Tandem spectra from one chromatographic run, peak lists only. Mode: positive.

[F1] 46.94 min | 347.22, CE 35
m/z | intensité
:-: | :-:
223.20 | 5.0
235.21 | 63.4
247.16 | 3.0
249.22 | 83.7
265.22 | 100.0
275.18 | 2.6
277.21 | 2.3
278.93 | 4.9
288.43 | 2.6
300.42 | 2.8
329.08 | 4.5

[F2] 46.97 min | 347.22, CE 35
m/z | intensité
:-: | :-:
209.15 | 2.0
223.09 | 3.1
235.19 | 87.5
249.18 | 90.3
265.25 | 100.0
275.18 | 4.0
277.23 | 4.9
278.30 | 2.8
279.06 | 10.4
329.09 | 24.2
338.29 | 2.0

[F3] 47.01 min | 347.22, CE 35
m/z | intensité
:-: | :-:
129.35 | 2.2
221.15 | 3.4
223.19 | 3.7
235.22 | 82.6
249.16 | 97.6
261.41 | 2.7
265.21 | 100.0
275.16 | 10.9
277.25 | 6.1
278.16 | 2.9
279.00 | 14.5
289.05 | 3.0
318.70 | 2.8
329.27 | 16.2

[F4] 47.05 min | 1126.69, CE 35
m/z | intensité
:-: | :-:
865.57 | 2.0
996.60 | 6.8
997.62 | 6.3
1039.67 | 3.6
1040.72 | 4.2
1064.68 | 2.1
1066.72 | 16.6
1067.63 | 100.0
1068.59 | 99.7
1097.59 | 3.5
1098.65 | 4.6
1107.65 | 23.1
1108.66 | 29.9

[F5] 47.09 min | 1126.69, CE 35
m/z | intensité
:-: | :-:
996.61 | 5.0
997.57 | 5.9
1039.81 | 2.9
1040.70 | 3.9
1066.10 | 2.7
1067.54 | 80.8
1068.61 | 100.0
1097.65 | 2.5
1098.68 | 3.5
1107.09 | 2.7
1107.81 | 16.1
1108.71 | 26.9

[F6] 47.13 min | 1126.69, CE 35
m/z | intensité
:-: | :-:
865.54 | 2.1
996.60 | 6.0
997.58 | 7.5
1039.83 | 2.7
1040.81 | 4.9
1066.84 | 13.4
1067.80 | 76.7
1068.68 | 100.0
1097.66 | 2.7
1098.61 | 4.7
1107.81 | 17.0
1108.69 | 31.9

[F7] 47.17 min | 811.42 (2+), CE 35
m/z | intensité
:-: | :-:
308.19 | 2.6
666.15 | 13.6
667.01 | 2.4
671.57 | 2.1
680.15 | 52.5
681.07 | 8.5
722.70 | 13.7
723.51 | 2.6
727.75 | 4.1
728.53 | 2.9
736.66 | 100.0
737.53 | 16.2
788.20 | 17.3
789.03 | 3.7
793.27 | 5.7
794.11 | 4.3
801.80 | 5.5
994.41 | 3.9
995.46 | 2.4
1065.45 | 7.4
1066.49 | 4.1
1164.53 | 14.8
1165.54 | 12.6
1166.55 | 3.7
1221.56 | 5.5
1222.59 | 5.5
1223.59 | 2.3

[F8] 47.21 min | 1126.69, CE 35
m/z | intensité
:-: | :-:
865.57 | 2.4
996.64 | 7.1
997.59 | 5.1
1039.68 | 3.2
1040.63 | 2.7
1066.88 | 16.5
1067.68 | 100.0
1068.63 | 81.9
1097.55 | 3.7
1098.62 | 3.1
1107.61 | 25.2
1108.64 | 24.0

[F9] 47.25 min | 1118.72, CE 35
m/z | intensité
:-: | :-:
522.98 | 24.2
568.30 | 81.5
585.43 | 38.9
610.26 | 17.3
738.59 | 51.7
743.39 | 33.9
782.59 | 37.7
806.37 | 18.0
864.73 | 52.7
872.95 | 19.4
914.42 | 51.1
981.39 | 30.7
982.46 | 40.5
1029.78 | 55.9
1045.11 | 100.0
1050.28 | 24.8
1064.05 | 54.5
1072.47 | 48.2
1076.93 | 80.9
1091.41 | 19.9
1100.68 | 80.2

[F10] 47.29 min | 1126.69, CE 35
m/z | intensité
:-: | :-:
865.47 | 2.2
996.65 | 6.2
997.62 | 6.1
1039.72 | 2.9
1040.67 | 3.4
1066.86 | 15.0
1067.67 | 78.9
1068.63 | 100.0
1097.60 | 2.6
1098.66 | 3.6
1107.60 | 20.3
1108.66 | 28.9

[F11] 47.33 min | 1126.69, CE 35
m/z | intensité
:-: | :-:
866.56 | 2.1
996.70 | 5.3
997.62 | 5.3
1039.53 | 2.7
1040.63 | 3.5
1066.59 | 8.5
1067.66 | 64.9
1068.64 | 100.0
1097.69 | 2.7
1098.65 | 4.6
1107.57 | 14.1
1108.66 | 28.2

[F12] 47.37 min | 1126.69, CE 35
m/z | intensité
:-: | :-:
995.82 | 2.0
996.66 | 6.8
997.67 | 5.0
1039.69 | 2.9
1040.65 | 3.1
1066.87 | 16.5
1067.69 | 100.0
1068.64 | 83.6
1097.70 | 3.1
1098.73 | 3.2
1107.62 | 26.3
1108.61 | 23.1

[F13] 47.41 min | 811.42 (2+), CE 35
m/z | intensité
:-: | :-:
308.16 | 3.0
439.19 | 2.3
456.23 | 3.1
538.22 | 2.8
665.82 | 8.0
666.54 | 12.9
680.11 | 72.7
681.01 | 16.2
722.71 | 18.5
723.55 | 4.2
728.06 | 6.5
736.34 | 63.1
737.06 | 100.0
788.20 | 26.4
789.16 | 6.1
793.18 | 9.2
794.05 | 7.0
801.90 | 11.1
994.46 | 4.8
995.46 | 2.9
1065.46 | 9.8
1066.48 | 7.5
1164.52 | 21.6
1165.53 | 17.4
1166.58 | 5.6
1221.54 | 9.3
1222.55 | 7.8
1223.62 | 2.5

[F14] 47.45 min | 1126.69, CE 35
m/z | intensité
:-: | :-:
996.67 | 5.3
997.60 | 5.0
1039.69 | 3.4
1040.64 | 2.7
1067.58 | 100.0
1068.63 | 71.1
1097.63 | 2.9
1098.72 | 2.3
1107.61 | 23.7
1108.65 | 19.7

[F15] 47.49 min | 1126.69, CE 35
m/z | intensité
:-: | :-:
996.71 | 4.8
997.66 | 5.2
1039.71 | 2.2
1040.61 | 3.4
1064.67 | 2.1
1066.58 | 6.2
1067.66 | 46.0
1068.63 | 100.0
1098.66 | 4.2
1107.64 | 9.7
1108.63 | 26.7

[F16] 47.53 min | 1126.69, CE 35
m/z | intensité
:-: | :-:
865.49 | 2.0
995.83 | 2.4
996.61 | 6.0
997.58 | 4.5
1039.67 | 3.6
1040.64 | 2.9
1066.59 | 10.7
1067.64 | 100.0
1068.63 | 81.0
1097.61 | 3.5
1098.63 | 3.3
1107.08 | 2.1
1107.68 | 21.7
1108.66 | 21.9

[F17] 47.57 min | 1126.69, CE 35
m/z | intensité
:-: | :-:
865.49 | 2.3
996.63 | 7.5
997.68 | 6.5
1039.71 | 3.5
1040.62 | 3.6
1066.56 | 11.9
1067.66 | 98.0
1068.63 | 100.0
1097.81 | 3.1
1098.76 | 3.4
1107.62 | 21.4
1108.63 | 27.4

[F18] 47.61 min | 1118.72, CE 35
m/z | intensité
:-: | :-:
632.62 | 16.2
668.05 | 42.8
679.60 | 19.8
727.26 | 72.2
743.49 | 18.0
765.92 | 38.4
778.56 | 15.4
845.98 | 34.9
850.62 | 34.4
873.69 | 22.7
884.72 | 14.0
923.77 | 38.3
949.08 | 19.8
961.12 | 16.7
965.09 | 26.2
976.46 | 36.5
981.81 | 31.0
982.75 | 13.2
992.30 | 25.3
1048.15 | 16.0
1050.56 | 71.6
1053.26 | 24.0
1060.77 | 35.4
1071.80 | 22.5
1081.92 | 31.8
1089.49 | 24.5
1094.88 | 100.0
1100.55 | 21.0

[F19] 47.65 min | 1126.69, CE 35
m/z | intensité
:-: | :-:
995.75 | 2.5
996.69 | 6.8
997.63 | 6.1
1039.51 | 4.2
1040.62 | 4.8
1067.10 | 28.1
1067.84 | 87.9
1068.67 | 100.0
1097.54 | 3.5
1098.63 | 5.7
1107.68 | 20.2
1108.66 | 33.1

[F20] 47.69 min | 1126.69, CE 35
m/z | intensité
:-: | :-:
996.67 | 5.5
997.63 | 3.7
1039.64 | 3.0
1040.64 | 2.0
1067.60 | 100.0
1068.62 | 53.3
1097.61 | 3.6
1107.64 | 22.6
1108.64 | 14.9

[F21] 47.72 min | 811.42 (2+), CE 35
m/z | intensité
:-: | :-:
308.27 | 2.8
665.87 | 4.4
666.59 | 11.2
680.14 | 46.4
680.98 | 10.2
722.75 | 12.6
723.48 | 2.6
727.79 | 3.2
728.56 | 2.9
736.69 | 100.0
737.52 | 18.7
788.22 | 19.4
789.07 | 4.7
793.33 | 8.2
794.11 | 4.5
801.74 | 6.4
994.43 | 3.1
1065.48 | 6.5
1066.49 | 3.9
1164.57 | 13.7
1165.57 | 12.2
1166.56 | 3.3
1221.59 | 4.5
1222.57 | 4.8

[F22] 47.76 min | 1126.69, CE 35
m/z | intensité
:-: | :-:
996.67 | 5.5
997.69 | 5.8
1039.62 | 2.3
1040.65 | 3.6
1066.87 | 11.4
1067.67 | 54.0
1068.63 | 100.0
1097.83 | 2.3
1098.68 | 4.0
1107.67 | 11.5
1108.64 | 28.9

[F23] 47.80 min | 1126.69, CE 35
m/z | intensité
:-: | :-:
865.52 | 2.5
995.90 | 2.2
996.69 | 6.9
997.62 | 4.7
1039.66 | 4.4
1040.67 | 3.0
1066.08 | 3.1
1066.92 | 16.8
1067.68 | 100.0
1068.65 | 80.6
1097.61 | 4.5
1098.64 | 3.1
1107.65 | 26.5
1108.66 | 22.9

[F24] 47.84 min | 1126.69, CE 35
m/z | intensité
:-: | :-:
996.63 | 4.9
997.68 | 6.5
1040.70 | 3.1
1066.85 | 9.9
1067.66 | 48.1
1068.62 | 100.0
1097.82 | 2.1
1098.77 | 3.5
1107.62 | 11.6
1108.66 | 27.6

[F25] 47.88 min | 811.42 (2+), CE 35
m/z | intensité
:-: | :-:
308.21 | 3.2
538.37 | 2.3
666.22 | 15.1
667.04 | 2.6
671.54 | 3.0
679.80 | 19.9
680.51 | 43.7
681.45 | 2.8
722.77 | 13.6
723.55 | 3.8
727.84 | 4.0
736.70 | 100.0
737.51 | 27.3
788.26 | 19.1
789.03 | 4.6
793.21 | 5.6
793.99 | 7.5
801.78 | 4.6
802.44 | 2.3
994.41 | 3.3
995.45 | 3.4
1065.47 | 6.1
1066.50 | 5.2
1164.52 | 13.0
1165.52 | 16.5
1166.53 | 4.4
1221.54 | 5.1
1222.60 | 8.0

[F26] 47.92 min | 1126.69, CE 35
m/z | intensité
:-: | :-:
865.54 | 2.1
995.87 | 2.7
996.72 | 5.8
997.63 | 7.0
1039.72 | 3.3
1040.61 | 3.3
1064.72 | 2.2
1066.09 | 3.1
1066.93 | 15.3
1067.76 | 100.0
1068.67 | 96.9
1097.60 | 3.9
1098.67 | 4.6
1107.11 | 3.1
1107.82 | 24.0
1108.68 | 28.3

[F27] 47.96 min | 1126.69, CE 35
m/z | intensité
:-: | :-:
865.55 | 2.1
996.61 | 7.2
997.58 | 4.6
1039.56 | 3.8
1040.61 | 2.6
1066.87 | 16.1
1067.68 | 100.0
1068.62 | 73.5
1097.56 | 4.1
1098.73 | 2.8
1107.70 | 23.1
1108.66 | 20.5

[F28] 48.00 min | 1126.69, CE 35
m/z | intensité
:-: | :-:
865.62 | 2.4
995.80 | 2.1
996.64 | 5.5
997.66 | 6.2
1039.68 | 3.3
1040.66 | 4.7
1066.87 | 14.5
1067.78 | 100.0
1068.66 | 89.4
1097.58 | 3.0
1098.63 | 4.3
1107.67 | 21.0
1108.66 | 26.2

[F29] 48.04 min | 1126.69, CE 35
m/z | intensité
:-: | :-:
996.61 | 6.8
997.61 | 4.1
1039.72 | 3.8
1040.65 | 2.1
1066.09 | 2.8
1067.57 | 100.0
1068.62 | 65.8
1097.68 | 2.7
1098.72 | 3.0
1107.66 | 22.6
1108.69 | 19.5

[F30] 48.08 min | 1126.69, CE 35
m/z | intensité
:-: | :-:
865.55 | 2.5
995.71 | 2.6
996.57 | 6.8
997.55 | 6.0
1039.63 | 3.6
1040.64 | 3.8
1065.87 | 2.2
1066.88 | 18.5
1067.68 | 100.0
1068.65 | 98.7
1097.65 | 3.4
1098.65 | 3.5
1107.67 | 26.3
1108.65 | 26.2

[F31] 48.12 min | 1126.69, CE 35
m/z | intensité
:-: | :-:
865.54 | 2.0
995.78 | 2.1
996.63 | 5.9
997.60 | 4.1
1039.62 | 3.2
1040.61 | 3.1
1065.94 | 2.0
1067.56 | 100.0
1068.64 | 70.7
1097.71 | 2.9
1098.66 | 2.8
1107.63 | 21.6
1108.67 | 20.5

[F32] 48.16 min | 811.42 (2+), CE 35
m/z | intensité
:-: | :-:
308.20 | 2.7
666.15 | 13.0
680.15 | 48.0
680.99 | 10.7
722.74 | 11.9
723.49 | 2.4
727.82 | 4.3
736.70 | 100.0
737.56 | 20.1
788.20 | 17.1
788.99 | 5.2
793.24 | 7.8
794.06 | 5.2
801.79 | 4.8
994.50 | 3.3
995.49 | 2.5
1065.55 | 6.4
1066.52 | 4.7
1164.51 | 12.8
1165.53 | 11.5
1166.59 | 3.6
1221.53 | 5.1
1222.57 | 5.1
1223.54 | 2.1

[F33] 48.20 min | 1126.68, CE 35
m/z | intensité
:-: | :-:
865.56 | 2.1
996.67 | 7.3
997.60 | 5.5
1039.69 | 3.0
1040.72 | 3.2
1066.58 | 12.1
1067.64 | 100.0
1068.64 | 90.1
1097.62 | 3.4
1098.67 | 3.6
1107.76 | 22.9
1108.70 | 22.8

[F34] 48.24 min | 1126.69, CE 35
m/z | intensité
:-: | :-:
865.54 | 2.5
996.63 | 7.5
997.62 | 5.0
1039.70 | 3.2
1040.62 | 3.1
1066.83 | 15.0
1067.70 | 100.0
1068.62 | 80.9
1097.60 | 4.0
1098.67 | 3.1
1107.04 | 2.7
1107.69 | 22.0
1108.65 | 21.8

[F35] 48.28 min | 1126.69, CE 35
m/z | intensité
:-: | :-:
865.49 | 2.7
866.59 | 2.1
996.59 | 7.3
997.68 | 6.1
1039.75 | 3.4
1040.71 | 3.5
1066.75 | 13.9
1067.64 | 93.3
1068.60 | 100.0
1097.64 | 3.1
1098.76 | 4.5
1107.09 | 2.8
1107.73 | 19.2
1108.65 | 28.7

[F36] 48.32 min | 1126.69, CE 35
m/z | intensité
:-: | :-:
865.55 | 2.3
995.77 | 2.4
996.65 | 7.7
997.61 | 4.8
1039.86 | 3.4
1066.89 | 20.3
1067.66 | 100.0
1068.63 | 75.0
1097.66 | 4.2
1098.67 | 3.0
1107.64 | 26.4
1108.65 | 20.5

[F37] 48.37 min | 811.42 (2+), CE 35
m/z | intensité
:-: | :-:
308.24 | 2.3
666.14 | 13.1
667.04 | 4.3
680.19 | 50.6
681.07 | 10.6
722.74 | 13.8
723.52 | 2.6
727.75 | 4.1
728.63 | 2.7
736.71 | 100.0
737.54 | 19.6
788.21 | 18.4
788.99 | 5.8
793.65 | 10.1
801.85 | 5.5
994.39 | 3.0
995.45 | 2.9
1065.48 | 4.9
1066.46 | 5.8
1164.51 | 11.1
1165.53 | 13.6
1166.54 | 4.4
1221.54 | 4.2
1222.59 | 6.4
1223.59 | 2.4

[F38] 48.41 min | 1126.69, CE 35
m/z | intensité
:-: | :-:
996.62 | 5.4
997.66 | 5.8
1039.67 | 2.4
1040.74 | 3.3
1064.72 | 2.3
1066.78 | 10.2
1067.63 | 65.0
1068.61 | 100.0
1097.63 | 2.2
1098.68 | 3.9
1107.66 | 15.3
1108.66 | 27.3

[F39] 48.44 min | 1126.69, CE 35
m/z | intensité
:-: | :-:
996.62 | 5.8
997.69 | 6.5
1039.78 | 3.3
1040.75 | 3.0
1066.68 | 11.7
1067.66 | 71.3
1068.62 | 100.0
1097.58 | 2.6
1098.68 | 4.2
1107.61 | 15.6
1108.64 | 29.7

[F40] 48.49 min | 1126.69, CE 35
m/z | intensité
:-: | :-:
865.52 | 2.1
995.75 | 2.3
996.65 | 7.4
997.64 | 4.3
1039.65 | 3.7
1040.67 | 3.6
1066.87 | 18.7
1067.68 | 100.0
1068.63 | 76.2
1097.63 | 3.9
1098.66 | 3.2
1107.68 | 25.5
1108.67 | 21.6

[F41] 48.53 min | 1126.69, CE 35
m/z | intensité
:-: | :-:
865.55 | 2.0
996.65 | 8.1
997.62 | 5.2
1039.65 | 3.6
1040.65 | 3.3
1066.86 | 16.1
1067.69 | 100.0
1068.62 | 81.4
1097.73 | 2.9
1098.65 | 3.2
1107.65 | 24.9
1108.65 | 23.6

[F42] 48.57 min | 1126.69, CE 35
m/z | intensité
:-: | :-:
865.55 | 2.0
995.83 | 2.0
996.63 | 6.3
997.63 | 3.7
1039.68 | 3.0
1040.69 | 2.8
1066.09 | 2.7
1067.61 | 100.0
1068.63 | 65.6
1097.61 | 3.7
1098.63 | 2.8
1107.64 | 23.8
1108.65 | 18.6

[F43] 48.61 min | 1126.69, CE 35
m/z | intensité
:-: | :-:
865.55 | 2.0
995.76 | 2.2
996.67 | 6.0
997.71 | 4.4
1039.67 | 3.4
1040.63 | 3.3
1067.53 | 100.0
1068.61 | 90.5
1097.69 | 3.6
1098.70 | 3.6
1107.62 | 23.8
1108.66 | 25.3

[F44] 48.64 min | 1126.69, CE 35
m/z | intensité
:-: | :-:
865.55 | 2.1
996.60 | 5.5
997.57 | 5.9
1039.68 | 2.6
1040.60 | 3.7
1067.54 | 83.0
1068.62 | 100.0
1097.60 | 3.1
1098.68 | 3.7
1107.59 | 17.2
1108.65 | 27.9

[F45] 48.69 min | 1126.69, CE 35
m/z | intensité
:-: | :-:
865.59 | 2.4
995.85 | 2.4
996.66 | 6.4
997.60 | 6.5
1039.63 | 3.2
1040.67 | 3.4
1066.86 | 16.6
1067.69 | 100.0
1068.63 | 91.0
1097.68 | 4.0
1098.72 | 3.4
1107.63 | 25.1
1108.67 | 26.4

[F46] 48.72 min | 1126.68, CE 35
m/z | intensité
:-: | :-:
865.50 | 2.4
996.63 | 6.4
997.67 | 5.7
1039.68 | 2.9
1040.62 | 2.9
1066.58 | 11.6
1067.67 | 100.0
1068.63 | 81.6
1097.59 | 4.1
1098.64 | 3.5
1107.05 | 2.3
1107.68 | 22.2
1108.64 | 22.4

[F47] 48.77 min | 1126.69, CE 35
m/z | intensité
:-: | :-:
995.81 | 2.1
996.64 | 7.0
997.59 | 6.0
1039.74 | 3.5
1040.72 | 3.2
1066.88 | 16.7
1067.68 | 98.2
1068.64 | 100.0
1097.61 | 3.5
1098.74 | 4.1
1107.11 | 2.9
1107.74 | 22.9
1108.68 | 29.2

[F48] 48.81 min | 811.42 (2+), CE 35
m/z | intensité
:-: | :-:
308.27 | 2.7
666.16 | 11.8
666.91 | 2.6
680.18 | 51.5
680.97 | 11.1
722.74 | 12.4
723.47 | 2.8
728.13 | 4.2
736.72 | 100.0
737.50 | 18.2
788.23 | 15.2
789.00 | 6.7
793.18 | 6.4
794.02 | 5.7
801.77 | 4.0
994.41 | 3.3
995.45 | 2.9
1065.45 | 6.2
1066.51 | 5.4
1164.52 | 11.1
1165.57 | 14.5
1166.50 | 4.1
1221.60 | 5.0
1222.57 | 6.2
1223.52 | 2.4

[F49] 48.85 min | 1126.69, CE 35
m/z | intensité
:-: | :-:
865.52 | 2.4
996.66 | 7.0
997.65 | 4.7
1039.72 | 3.7
1040.66 | 2.4
1066.03 | 2.4
1066.89 | 14.6
1067.69 | 100.0
1068.63 | 75.0
1097.67 | 3.9
1098.70 | 2.7
1107.62 | 25.0
1108.67 | 22.0

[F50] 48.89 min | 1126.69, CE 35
m/z | intensité
:-: | :-:
865.65 | 2.6
996.65 | 6.3
997.61 | 6.6
1039.79 | 3.3
1040.67 | 3.6
1066.85 | 13.8
1067.67 | 77.5
1068.62 | 100.0
1097.69 | 3.0
1098.68 | 4.3
1107.01 | 2.2
1107.67 | 17.5
1108.63 | 27.7

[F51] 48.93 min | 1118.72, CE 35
m/z | intensité
:-: | :-:
583.20 | 28.3
725.12 | 10.2
765.59 | 7.2
772.35 | 21.3
802.31 | 13.9
806.71 | 14.0
829.57 | 100.0
833.55 | 18.1
875.40 | 10.4
895.80 | 5.8
959.80 | 6.4
990.42 | 10.7
991.70 | 21.1
994.16 | 9.6
999.78 | 8.9
1008.74 | 31.3
1012.44 | 11.1
1017.68 | 5.9
1032.63 | 25.7
1050.52 | 10.0
1051.87 | 36.1
1054.35 | 9.4
1058.38 | 14.3
1076.65 | 9.8
1081.06 | 30.0
1088.34 | 7.2
1091.61 | 18.7
1118.81 | 15.9

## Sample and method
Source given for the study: Jatropha curcas
MS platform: LTQ-FT (Thermo Fisher Scientific)
Sample: tissue: leaf; isolate: KDRI2022_MSR1_SSP003; organism: Jatropha curcas
Title: Jatropha curcas leaf metabolite analysis
